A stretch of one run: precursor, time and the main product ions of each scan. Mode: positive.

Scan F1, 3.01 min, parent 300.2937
strong (>30%): 140.1414 264.2372 298.3054 236.1693 221.1215
medium (5-30%): 281.1393 193.0813 278.1006 223.0939 240.0883 260.0428 171.1202 143.0471 184.9729 215.0713 225.1066 119.0850 174.0644 224.0928 225.0533 261.1120 146.0622 176.9888 263.7282 269.7535 281.0392 213.0648 232.9503 257.9692 260.2572 265.0926 267.0971

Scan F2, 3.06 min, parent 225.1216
strong (>30%): 223.0945 184.9669 165.1294 167.0702 163.0809 210.1815 191.0426 98.9665 109.1039
medium (5-30%): 121.0678 149.0922 142.1585 156.0442 202.0369 166.1376 142.9474 201.0675 148.9925 186.9492 131.1120 207.1330 160.9839 173.0658 124.9529 136.0298 141.9568 148.9610 150.9498 149.0581 153.1315 191.0976 133.8703 186.1038 208.1751 208.9426 188.0749

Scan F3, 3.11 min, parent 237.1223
strong (>30%): 235.1310 212.9982 128.0374 190.0834 175.0718 207.0650 217.1073 107.0883 191.0742 199.0137 171.0553 193.1008 235.1612 149.0555 165.1051 169.9689 196.0346 113.0591 194.9477 115.9651 153.0525 175.1087 185.0218 195.9467 202.9726 234.9995 157.9818 165.0860 177.0949 148.0633 167.0931 177.9514 182.9592 188.9162 188.9983 209.0804

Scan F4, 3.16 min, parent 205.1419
strong (>30%): 178.1188
medium (5-30%): 162.9698 123.0092 157.0352 201.0773 147.1156 176.1005 179.1297 183.0536 173.0474 203.1713 166.9543 105.0732 146.1058 115.9652 202.0070 155.0611 172.7987 166.9975 189.1600 133.0658
weak (<5%): 156.9454 177.2275 131.0845 186.9491 203.0975 196.1351 159.0871

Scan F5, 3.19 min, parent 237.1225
strong (>30%): 219.1366 235.1310 235.0959 133.0654 138.1083 176.0715 111.0543 168.0646 135.0496 195.0578 198.9605 162.9716 208.0573 220.0860 109.0748 147.1156 95.0828 221.1266 167.0032 180.0793 185.0463 219.9620 221.0437 175.1114 191.0700 219.0685 144.0919 168.9430 177.1083 179.1004 207.0393 217.0816 167.9330 202.0805 212.9664 139.0244

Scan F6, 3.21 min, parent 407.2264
strong (>30%): 405.1857 331.1463 330.6956 250.1248 259.0898 191.1029 227.1095 389.1890 247.1340 373.1587 241.0363
medium (5-30%): 276.1361 323.0526 225.1012 343.1565 386.1783 317.0847 265.1350 393.2220 126.0609 175.1101 347.0353 127.0708 201.0977 268.1217 345.0457 362.0476 403.1241 247.0589 251.1363 336.9692 365.2054 391.2104 237.1088 248.7166 308.6987

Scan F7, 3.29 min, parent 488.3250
strong (>30%): 470.2910 413.2656 322.8989 207.0078 435.2749 165.1282 69.8875 452.2635 249.1061
medium (5-30%): 223.1467 486.2589 484.7853 431.0042 476.8250 221.1117 249.1626 389.2079 411.1361 235.1003 485.2806 221.0437 486.2150 428.7552 471.2828 395.2625 414.2643

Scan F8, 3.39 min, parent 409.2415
strong (>30%): 407.2029 375.2231
medium (5-30%): 363.1774 391.2077 406.1927 121.0619 361.1611 207.1024 223.0924 364.1891 405.1806 389.1936 249.1282 223.1259 393.1902 178.0552 264.1315 132.0594 388.2113 179.1151 89.0769 406.2555 164.0838 210.1266 224.0843 267.1191 209.1167 345.1656 356.1077 79.9123 393.2243 158.9717 241.1323 181.0833 203.1089 343.1570

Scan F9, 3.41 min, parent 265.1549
strong (>30%): 263.1244
medium (5-30%): 247.1365 263.1619 175.1053 219.1066 203.0237 185.0570 216.0534 219.0684 222.0746 149.0968 191.0836 151.0352 211.0796 179.0524 176.0582 177.0578 180.0445 110.0351 215.0073 245.1480 250.1314 260.1259 137.1322 203.0998 255.0945 259.1125 203.0719 255.0468 131.0867 177.0049 183.1315 201.0885 230.0706 241.0085 139.0947

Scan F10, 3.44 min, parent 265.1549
strong (>30%): 263.1252
medium (5-30%): 191.1019 116.9682 263.1671 190.1492 197.1117 107.0491 189.0585 161.0157 213.0882 162.0630 219.1024 222.9949 263.2827 109.1225 225.0803 209.9706 212.0812 217.0813 95.0478 134.9777 138.9843 184.9710 140.1429 208.0369 178.0390 206.1980 97.9945 248.1738 140.0093 151.0620 151.1501 221.1737 171.1047 192.9811 247.1282

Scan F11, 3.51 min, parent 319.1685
strong (>30%): 239.1231 317.1328 317.1734 247.1283
medium (5-30%): 240.9841 280.0197 317.2056 215.9395 272.9771 294.9379 162.9735 248.1381 173.0894 198.0969 201.0662 225.1434 230.9653 277.0700 163.0352 187.0750 207.1397 260.1133 143.9749 147.0794 160.0300 199.0561 229.1239 242.9811 281.0432 316.9575 124.9907 164.9647 243.0861 275.1287 280.9798 143.0879

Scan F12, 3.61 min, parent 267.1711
strong (>30%): 265.1404 217.9622 115.0432 165.0464 249.1470
medium (5-30%): 177.0579 189.0751 187.1254 193.0975 206.9649 252.7319 201.9136 91.0546 225.0507 221.0869 265.1806 74.0372 238.9090 200.0344 209.9593 227.7369 245.0690 249.1125 112.1160 205.1962 221.1473 139.1770 188.1375 207.0966 211.1087 166.9595 179.1004 188.1184 265.2472 205.0938

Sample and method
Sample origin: Cyanobacteria
Instrument: maXis
Preparation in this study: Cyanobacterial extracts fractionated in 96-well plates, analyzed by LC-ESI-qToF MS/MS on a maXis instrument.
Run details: method: LC-ESI-qToF MS/MS, maXis
Project: Cyanobacteria
